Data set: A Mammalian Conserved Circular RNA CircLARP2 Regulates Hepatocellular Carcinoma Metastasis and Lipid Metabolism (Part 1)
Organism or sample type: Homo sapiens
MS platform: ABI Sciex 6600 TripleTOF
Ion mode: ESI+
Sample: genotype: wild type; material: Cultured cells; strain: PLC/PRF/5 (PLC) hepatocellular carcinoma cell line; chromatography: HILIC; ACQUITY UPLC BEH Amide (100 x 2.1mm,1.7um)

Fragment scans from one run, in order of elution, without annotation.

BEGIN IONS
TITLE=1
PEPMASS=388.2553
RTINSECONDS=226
45.0322 100
72.0795 50
89.0520 50
101.0599 50
111.0423 100
129.0432 50
129.0575 100
136.0641 50
172.1557 50
END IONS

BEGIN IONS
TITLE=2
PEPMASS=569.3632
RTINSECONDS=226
297.1746 50
325.1835 100
325.1987 50
438.2530 50
438.2795 50
END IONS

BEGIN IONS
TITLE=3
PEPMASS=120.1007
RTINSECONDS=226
56.0455 33
58.0643 67
92.0189 33
92.0256 33
102.0881 100
END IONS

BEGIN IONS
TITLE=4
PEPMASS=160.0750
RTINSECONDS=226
59.9272 100
68.0513 100
73.0059 100
96.0645 100
114.0416 100
115.0477 100
132.0826 100
END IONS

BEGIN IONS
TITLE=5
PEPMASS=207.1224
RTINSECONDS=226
43.0156 33
83.0540 33
107.0540 67
107.0700 33
120.0800 33
124.0842 100
125.0220 33
145.0594 33
148.0842 33
165.1105 33
END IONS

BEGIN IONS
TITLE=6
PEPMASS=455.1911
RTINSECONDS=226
214.0479 100
225.1144 100
281.1329 100
365.0828 100
410.1738 100
END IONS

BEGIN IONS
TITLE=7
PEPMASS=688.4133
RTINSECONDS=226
221.1410 25
629.3118 25
629.3647 25
671.4868 25
688.4042 100
END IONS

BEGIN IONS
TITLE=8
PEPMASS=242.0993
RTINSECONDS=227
131.0848 100
148.0379 100
155.0539 100
END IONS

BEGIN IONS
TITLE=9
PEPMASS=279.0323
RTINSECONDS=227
57.0685 8
121.0257 4
149.0192 100
201.0404 6
END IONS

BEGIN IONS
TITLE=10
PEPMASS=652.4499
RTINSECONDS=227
184.0703 100
467.3860 20
END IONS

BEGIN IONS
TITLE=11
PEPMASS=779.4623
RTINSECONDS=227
184.0683 21
184.0760 21
652.4407 11
692.3951 5
692.4395 5
701.4431 11
701.4691 21
701.5175 11
735.4564 5
735.4983 5
779.4634 100
END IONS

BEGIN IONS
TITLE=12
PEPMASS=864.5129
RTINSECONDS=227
184.0703 18
184.0817 6
779.4752 6
864.5156 100
END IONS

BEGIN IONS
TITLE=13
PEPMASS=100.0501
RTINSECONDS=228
55.0599 100
58.9931 25
59.0017 25
END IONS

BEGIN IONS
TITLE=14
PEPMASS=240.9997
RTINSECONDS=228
86.0920 33
98.9786 100
136.0689 67
232.1599 33
END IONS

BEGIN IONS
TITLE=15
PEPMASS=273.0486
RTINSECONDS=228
46.0678 33
69.0670 33
85.0261 100
86.0307 33
100.1128 33
187.1025 33
END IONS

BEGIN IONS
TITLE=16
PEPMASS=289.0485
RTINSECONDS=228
95.0836 100
END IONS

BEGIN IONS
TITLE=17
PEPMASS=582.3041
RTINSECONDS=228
582.2180 33
582.2281 17
582.2383 17
582.2485 33
582.2620 50
582.2960 100
582.3129 17
582.3468 17
END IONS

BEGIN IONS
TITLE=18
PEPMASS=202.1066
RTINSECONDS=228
72.0771 50
83.0513 50
85.0339 50
100.0706 50
101.0853 100
130.0635 50
158.0534 50
185.0572 50
END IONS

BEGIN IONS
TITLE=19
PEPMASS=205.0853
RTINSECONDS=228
67.0603 100
85.0093 100
100.0172 100
102.0100 100
118.0055 100
118.0162 100
121.0396 100
149.0123 100
159.0531 100
END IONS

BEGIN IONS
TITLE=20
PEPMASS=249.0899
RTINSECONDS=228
56.0465 42
58.0632 14
60.0773 14
61.0100 42
72.0401 14
85.0274 42
86.0320 14
88.0193 14
100.0327 28
102.0426 14
104.0496 100
113.0637 14
133.0290 28
150.0520 28
150.0674 14
202.0478 14
END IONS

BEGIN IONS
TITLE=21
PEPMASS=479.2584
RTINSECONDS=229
122.0280 100
184.0626 50
241.0258 50
241.0520 50
330.2480 50
358.2307 100
358.2519 50
360.2495 50
END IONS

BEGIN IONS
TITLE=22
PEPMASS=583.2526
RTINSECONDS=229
297.1187 100
END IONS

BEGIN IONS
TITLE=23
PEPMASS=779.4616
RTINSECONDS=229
184.0721 21
692.4024 7
701.4391 21
701.4689 21
701.4838 21
701.5247 21
735.4448 14
735.4714 14
735.4981 7
735.5210 7
779.4592 100
END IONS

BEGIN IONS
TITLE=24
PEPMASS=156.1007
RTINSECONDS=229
56.0486 25
82.0491 25
83.0539 25
83.0654 50
93.0448 75
110.0670 100
END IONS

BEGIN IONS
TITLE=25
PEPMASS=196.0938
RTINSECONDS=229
59.0471 100
83.0104 100
95.9956 100
113.9470 100
END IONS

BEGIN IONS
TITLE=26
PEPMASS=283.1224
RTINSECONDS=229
119.0336 6
136.0607 100
144.0506 6
151.0917 18
170.0308 12
223.9646 6
265.1104 6
END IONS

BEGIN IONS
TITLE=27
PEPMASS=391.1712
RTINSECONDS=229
57.0663 33
86.0972 33
97.0974 33
149.0175 100
166.0688 100
184.0683 100
240.1082 33
242.1288 100
END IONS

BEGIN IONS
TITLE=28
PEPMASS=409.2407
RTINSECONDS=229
149.0192 67
235.0141 67
292.1883 33
310.1643 33
310.1841 67
310.1964 33
338.1808 33
409.2349 100
END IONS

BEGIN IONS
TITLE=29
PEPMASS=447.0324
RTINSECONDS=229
85.1000 5
183.1448 11
205.9858 5
211.1424 5
235.0077 100
261.1419 5
END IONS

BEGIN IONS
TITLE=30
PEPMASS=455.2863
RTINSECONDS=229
86.0985 50
225.1269 100
243.1422 50
247.0051 50
END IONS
